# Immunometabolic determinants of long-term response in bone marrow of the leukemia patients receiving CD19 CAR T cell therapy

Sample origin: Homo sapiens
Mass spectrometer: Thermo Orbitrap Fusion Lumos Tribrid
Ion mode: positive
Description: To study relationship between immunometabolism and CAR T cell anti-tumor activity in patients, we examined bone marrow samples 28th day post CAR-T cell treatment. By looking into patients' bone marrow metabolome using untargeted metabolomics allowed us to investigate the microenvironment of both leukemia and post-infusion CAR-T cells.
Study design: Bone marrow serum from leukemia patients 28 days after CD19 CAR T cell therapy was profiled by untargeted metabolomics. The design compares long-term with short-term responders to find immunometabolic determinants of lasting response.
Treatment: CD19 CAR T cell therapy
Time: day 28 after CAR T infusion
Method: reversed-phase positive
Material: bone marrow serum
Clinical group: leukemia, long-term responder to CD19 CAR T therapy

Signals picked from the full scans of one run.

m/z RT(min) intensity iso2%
1388.6576 7.58 2.2e7 -
1079.8471 7.58 2.2e7 -
1388.8008 7.58 1.9e7 -
972.1628 7.58 1.7e7 -
1388.0840 7.58 1.6e7 -
1080.6261 7.58 1.4e7 -
1214.4509 7.58 1.4e7 -
1079.7353 7.58 1.3e7 -
1387.9419 7.58 1.2e7 -
972.2636 7.58 1.0e7 -
972.0629 7.58 9.1e6 -
972.3632 7.58 8.6e6 -
971.9630 7.58 6.5e6 -
1106.0085 7.70 6.4e6 -
967.7583 7.71 8.3e6 -
968.0089 7.71 7.7e6 -
967.8837 7.71 7.2e6 -
1106.1516 7.71 6.4e6 -
460.2181 7.76 6.5e6 -
1274.4935 7.78 7.9e7 3
1274.3508 7.78 7.9e7 -
1274.6364 7.78 6.5e7 -
1115.3081 7.78 6.5e7 -
1115.1828 7.78 6.3e7 -
1274.2075 7.78 6.0e7 -
1274.7796 7.78 6.0e7 -
1115.0577 7.78 4.3e7 -
1115.6836 7.78 4.0e7 -
1274.0642 7.78 3.6e7 -
1274.9228 7.78 3.5e7 -
1114.9325 7.78 2.9e7 -
1115.8087 7.78 1.9e7 -
1273.9212 7.78 1.5e7 -
1486.7411 7.78 1.1e7 -
1114.8070 7.78 9.4e6 -
1486.4057 7.78 8.6e6 -
1487.0740 7.78 7.7e6 -
626.3539 7.80 3.3e7 11
414.3006 7.80 3.2e7 -
432.3111 7.80 8.4e6 -
439.1600 7.81 3.5e7 -
474.1971 7.81 1.8e7 -
263.1278 7.81 1.1e7 -
457.1707 7.81 1.1e7 -
281.1383 7.81 9.9e6 -
1172.8727 7.82 1.2e7 -
1173.1585 7.82 1.2e7 -
1173.0156 7.82 1.1e7 -
1172.7284 7.82 1.1e7 -
479.1525 7.82 9.5e6 -
1026.5147 7.82 9.1e6 -
1026.3893 7.82 8.3e6 -
1173.3022 7.82 8.2e6 -
1026.2644 7.82 7.9e6 -
1172.5851 7.82 6.9e6 -
1104.1892 7.84 7.7e6 -
1104.4409 7.84 7.5e6 -
1104.3156 7.84 6.7e6 -
1104.0653 7.84 6.7e6 -
400.0775 7.86 4.1e7 -
585.2708 7.87 1.3e7 -
1109.0625 7.87 1.0e7 -
986.0570 7.87 9.5e6 -
1109.1867 7.87 9.2e6 -
1109.3131 7.87 8.9e6 -
178.2863 7.87 6.4e6 -
985.9454 7.87 6.3e6 -
1267.6397 7.87 6.0e6 -
414.3006 7.88 3.5e7 -
626.3538 7.88 2.5e7 -
979.3876 7.88 1.1e7 -
178.2907 7.88 9.8e6 -
881.8507 7.88 9.7e6 -
1122.3166 7.88 8.2e6 -
1122.5680 7.88 6.7e6 -
432.3111 7.88 6.6e6 -
1240.9184 7.88 6.6e6 -
1102.3114 7.89 1.2e8 -
1102.1863 7.89 1.2e8 -
1102.0613 7.89 1.1e8 -
1101.9357 7.89 8.5e7 -
979.7219 7.89 7.5e7 -
980.0557 7.89 5.0e7 -
1101.8106 7.89 4.9e7 5
1102.6867 7.89 4.6e7 -
979.6106 7.89 4.6e7 -
1259.4975 7.89 4.5e7 -
1259.6404 7.89 4.2e7 -
1259.3536 7.89 4.1e7 -
1259.7836 7.89 3.9e7 -
1259.2111 7.89 3.5e7 -
1101.6847 7.89 3.1e7 -
979.4992 7.89 2.9e7 -
1259.9260 7.89 2.6e7 -
1259.0681 7.89 2.2e7 -
1085.9299 7.89 1.7e7 -
1086.1794 7.89 1.6e7 -
980.3906 7.89 1.4e7 -
881.9506 7.89 1.3e7 -
882.0509 7.89 1.1e7 -
1122.1912 7.89 9.2e6 -
1086.5556 7.89 8.0e6 -
881.7492 7.89 7.8e6 -
1241.3470 7.89 7.8e6 -
1122.4415 7.89 7.7e6 -
1101.5579 7.89 7.4e6 -
881.6511 7.89 7.0e6 -
1258.9250 7.89 6.7e6 -
1468.9100 7.89 6.5e6 -
1107.1879 7.89 6.1e6 -
1086.6805 7.89 6.1e6 -
1086.0538 7.90 1.3e7 -
1241.0590 7.90 1.2e7 -
965.6047 7.90 9.6e6 -
1241.2040 7.90 9.1e6 -
1085.8020 7.90 8.2e6 -
1107.3125 7.90 7.3e6 -
965.3813 7.90 7.0e6 -
1140.4440 7.97 1.0e7 -
1140.6936 7.98 1.8e7 -
1140.8190 7.98 1.5e7 -
1140.5685 7.98 1.3e7 -
1013.9509 7.98 1.3e7 -
480.1866 7.98 9.8e6 -
1013.8395 7.98 9.5e6 -
1140.3186 7.98 6.6e6 -
1013.7285 7.98 6.2e6 -
474.1971 8.02 1.7e7 -
421.1496 8.02 9.4e6 -
439.1599 8.02 7.5e7 4
479.1525 8.02 1.1e7 -
1243.5670 8.05 7.1e6 -
1242.4249 8.06 2.3e7 -
1242.3538 8.06 2.1e7 -
1242.2813 8.06 2.0e7 -
1023.4701 8.06 2.0e7 -
1242.2095 8.06 1.6e7 -
966.5546 8.06 1.5e7 -
1449.1605 8.06 1.3e7 -
966.3870 8.06 1.3e7 -
1159.2622 8.06 1.2e7 -
966.3315 8.06 1.0e7 -
1087.6238 8.06 8.9e6 -
1023.5893 8.06 7.9e6 -
1241.9234 8.06 6.9e6 -
1015.6999 8.06 6.8e6 -
1449.4962 8.06 6.7e6 -
1023.6482 8.06 6.4e6 -
1241.9965 8.06 6.0e6 -
1023.2335 8.07 3.0e7 -
1087.1853 8.07 2.9e7 -
1087.2485 8.07 2.8e7 -
1087.1217 8.07 2.7e7 -
1087.3103 8.07 2.6e7 -
1159.5302 8.07 2.6e7 -
1023.4108 8.07 2.4e7 -
1242.4982 8.07 2.2e7 -
1087.3735 8.07 2.1e7 -
1087.0592 8.07 1.9e7 -
1023.3515 8.07 1.9e7 -
1023.2928 8.07 1.9e7 -
1023.1743 8.07 1.8e7 -
1023.1150 8.07 1.8e7 -
1086.9342 8.07 1.7e7 -
1023.0558 8.07 1.6e7 -
1159.8636 8.07 1.6e7 -
966.4436 8.07 1.6e7 -
1159.3955 8.07 1.5e7 -
1159.4621 8.07 1.5e7 -
1023.5280 8.07 1.5e7 -
1015.9367 8.07 1.5e7 -
1086.9964 8.07 1.4e7 -
966.4984 8.07 1.4e7 -
1079.1822 8.07 1.4e7 -
1337.9168 8.07 1.3e7 -
1159.3292 8.07 1.3e7 -
1337.9969 8.07 1.3e7 -
1151.1267 8.07 1.1e7 -
1449.2432 8.07 1.1e7 -
1242.8549 8.07 1.1e7 -
1242.0662 8.07 1.0e7 -
1449.0746 8.07 9.2e6 -
1242.7121 8.07 8.9e6 -
1015.6413 8.07 8.8e6 -
1079.1183 8.07 8.6e6 -
1242.9980 8.07 8.2e6 -
178.2906 8.07 8.2e6 -
1337.8429 8.07 7.9e6 -
1337.6836 8.07 7.7e6 -
1233.2055 8.07 7.7e6 -
1233.2791 8.07 7.6e6 -
1448.9925 8.07 7.5e6 -
1242.7805 8.07 7.3e6 -
1232.9176 8.07 7.3e6 -
1449.5780 8.07 7.0e6 -
1089.7500 8.07 6.9e6 -
1438.4045 8.07 6.5e6 -
1242.1384 8.08 1.2e7 -
1079.3068 8.08 1.1e7 -
1015.7592 8.08 1.0e7 -
1079.3717 8.08 1.0e7 -
966.7210 8.08 8.9e6 -
1150.9262 8.08 7.0e6 -
1337.5284 8.08 6.6e6 -
1015.5845 8.08 6.0e6 -
178.2873 8.09 1.0e7 -
1087.5623 8.09 7.2e6 -
1232.9921 8.09 6.8e6 -
1150.9910 8.09 6.6e6 -
414.3005 8.11 2.2e7 -
316.2485 8.12 7.2e6 -
178.2901 8.14 6.3e6 -
599.2868 8.20 9.3e6 -
226.1804 8.20 8.6e6 -
412.2848 8.31 1.4e7 -
466.3162 8.31 1.1e7 -
430.2952 8.31 8.5e6 -
414.3005 8.33 9.8e7 4
432.3109 8.33 3.4e7 4
450.3214 8.33 2.2e7 -
274.2741 8.33 1.6e7 -
899.6350 8.33 1.1e7 -
181.0860 8.37 7.9e6 -
512.2675 8.38 1.3e7 5
583.2550 8.52 3.6e7 7
583.7567 8.52 8.9e6 -
414.3006 8.58 2.3e8 4
979.5926 8.58 1.0e7 24
339.2683 8.58 8.8e6 -
1059.5490 8.58 8.1e6 31
432.3110 8.58 7.9e6 -
899.6354 8.58 7.8e6 21
453.1758 8.60 1.1e7 -
379.0829 8.63 6.8e6 -
378.0847 8.63 6.2e6 -
522.3553 8.64 1.7e7 -
496.3398 8.64 1.5e7 -
263.1278 8.64 9.2e6 -
281.1384 8.64 8.7e6 -
255.1775 8.64 6.8e6 -
228.1960 8.65 1.2e7 -
512.3345 8.65 1.0e7 5
370.2951 8.73 8.8e6 -
158.1539 8.74 8.9e6 -
167.0855 8.78 7.1e6 -
432.3108 8.84 1.5e7 -
450.3213 8.84 1.1e7 -
277.0778 8.88 1.3e7 35
597.2707 8.96 1.0e7 5
376.2594 9.02 1.0e8 3
393.2861 9.02 2.7e7 -
421.3174 9.02 1.0e7 -
398.2413 9.02 7.1e6 -
463.2327 9.04 7.9e6 -
327.0082 9.06 7.1e6 85
424.3424 9.16 6.5e6 -
112.0179 9.22 6.7e6 -
415.2116 9.24 5.4e7 4
460.2694 9.24 1.5e7 6
432.2381 9.24 1.5e7 3
437.1934 9.24 1.1e7 -
400.3421 9.31 1.1e7 -
377.1665 9.34 6.3e6 8
646.2195 9.35 2.7e7 16
645.2206 9.35 2.1e7 -
393.0986 9.35 1.5e7 -
392.1003 9.35 1.4e7 -
295.1542 9.35 1.2e7 -
317.1361 9.35 1.1e7 -
263.1278 9.35 9.9e6 -
281.1383 9.35 8.1e6 -
426.3580 9.38 1.9e7 -
616.4630 9.45 6.8e6 9
595.4216 9.46 6.0e6 -
573.4083 9.49 6.0e6 -
551.3953 9.52 7.3e6 -
806.5829 9.52 6.7e6 20
611.2863 9.53 4.8e7 7
611.7881 9.53 7.7e6 -
529.3820 9.56 7.5e6 -
762.5570 9.58 7.3e6 13
646.4552 9.59 6.4e6 -
507.3688 9.60 7.4e6 -
624.4422 9.61 8.4e6 -
718.5310 9.62 8.4e6 9
485.3558 9.62 7.6e6 -
602.4293 9.64 8.8e6 -
463.3429 9.66 6.1e6 -
674.5046 9.68 6.4e6 11
580.4162 9.69 1.0e7 -
613.3018 9.70 1.6e7 -
558.4028 9.70 1.1e7 -
697.4893 9.70 7.1e6 -
675.4761 9.71 7.6e6 -
542.3241 9.72 6.5e6 -
536.3899 9.73 1.1e7 -
630.4787 9.73 6.1e6 7
653.4633 9.75 8.6e6 -
820.5988 9.75 8.2e6 14
631.4500 9.77 9.8e6 -
518.3241 9.77 8.2e6 6
526.2927 9.79 2.9e7 6
514.3767 9.79 1.0e7 -
116.9619 9.79 6.6e6 -
468.3083 9.80 2.9e7 4
776.5726 9.82 8.1e6 13
609.4369 9.83 1.1e7 -
116.9619 9.83 6.7e6 -
726.5101 9.83 6.6e6 -
492.3637 9.84 8.0e6 -
704.4969 9.85 7.4e6 -
502.2929 9.86 2.6e7 6
587.4240 9.86 1.2e7 -
732.5472 9.86 7.7e6 11
478.2928 9.89 3.5e7 4
470.3504 9.89 6.2e6 -
682.4840 9.89 8.7e6 -
565.4108 9.90 1.1e7 -
543.3978 9.94 1.0e7 -
660.4711 9.94 9.2e6 -
638.4580 9.97 1.1e7 -
834.6144 9.98 6.0e6 14
521.3846 10.00 8.7e6 -
494.3242 10.01 4.5e7 4
616.4449 10.01 9.4e6 -
711.5050 10.03 6.6e6 -
499.3716 10.04 7.1e6 -
616.9466 10.04 6.5e6 -
568.3397 10.05 2.5e7 7
594.4319 10.05 1.0e7 -
291.2533 10.06 9.9e7 2
335.2793 10.06 5.4e7 2
308.2798 10.06 5.1e7 2
313.2352 10.06 3.7e7 2
352.3058 10.06 3.7e7 3
336.3110 10.06 1.9e7 -
357.2612 10.07 1.7e7 -
380.3371 10.07 1.2e7 -
689.4918 10.07 7.8e6 -
116.9619 10.08 8.1e6 -
111.5203 10.10 1.7e7 -
572.4185 10.11 7.6e6 -
667.4789 10.11 7.4e6 -
550.4056 10.15 6.8e6 -
544.3397 10.16 5.8e7 5
645.4657 10.16 7.4e6 -
305.2689 10.19 1.5e7 -
322.2953 10.19 1.0e7 -
454.2929 10.20 1.6e7 4
623.4525 10.20 6.7e6 -
528.3923 10.20 6.3e6 -
100.5112 10.22 1.6e7 -
116.9619 10.22 8.5e6 -
124.0869 10.24 1.3e7 -
601.4396 10.24 6.5e6 -
100.5099 10.27 1.8e7 -
288.6336 10.29 1.3e7 -
520.3396 10.30 2.5e8 5
548.7996 10.30 7.1e6 -
111.5201 10.31 2.0e7 -
289.1330 10.31 1.6e7 -
577.2579 10.31 8.3e6 7
482.3239 10.31 8.0e6 7
542.3215 10.31 6.0e6 -
480.3084 10.35 1.9e7 -
112.0186 10.35 1.5e7 -
575.2556 10.36 1.1e7 -
111.5201 10.37 2.3e7 -
100.0111 10.38 6.5e7 -
111.0202 10.38 4.8e7 -
112.0179 10.38 2.0e7 -
100.5099 10.38 1.9e7 -
116.9619 10.38 9.2e6 -
157.9885 10.38 8.8e6 -
111.5191 10.47 2.7e7 -
524.3709 10.50 3.6e7 -
140.9857 10.53 1.7e7 -
758.5689 10.54 1.3e7 -
221.1168 10.56 8.2e6 -
190.9988 10.56 7.0e6 -
221.6158 10.56 6.5e6 -
112.0178 10.58 1.5e7 -
112.0179 10.59 1.7e7 -
100.5099 10.60 1.6e7 -
112.0187 10.62 1.6e7 -
116.9619 10.64 7.2e6 -
335.1516 10.70 8.7e6 -
336.1497 10.70 6.1e6 -
269.0995 10.71 5.1e7 4
124.0868 10.78 1.0e7 -
546.3554 10.79 1.3e7 -
637.3053 10.83 1.3e7 -
124.0869 10.91 8.2e6 -
144.9822 10.96 7.7e6 -
359.7436 11.00 1.3e7 -
235.1324 11.00 1.1e7 -
235.6316 11.00 1.0e7 -
190.9988 11.00 9.2e6 -
359.2441 11.00 7.4e6 -
264.1595 11.03 3.3e7 -
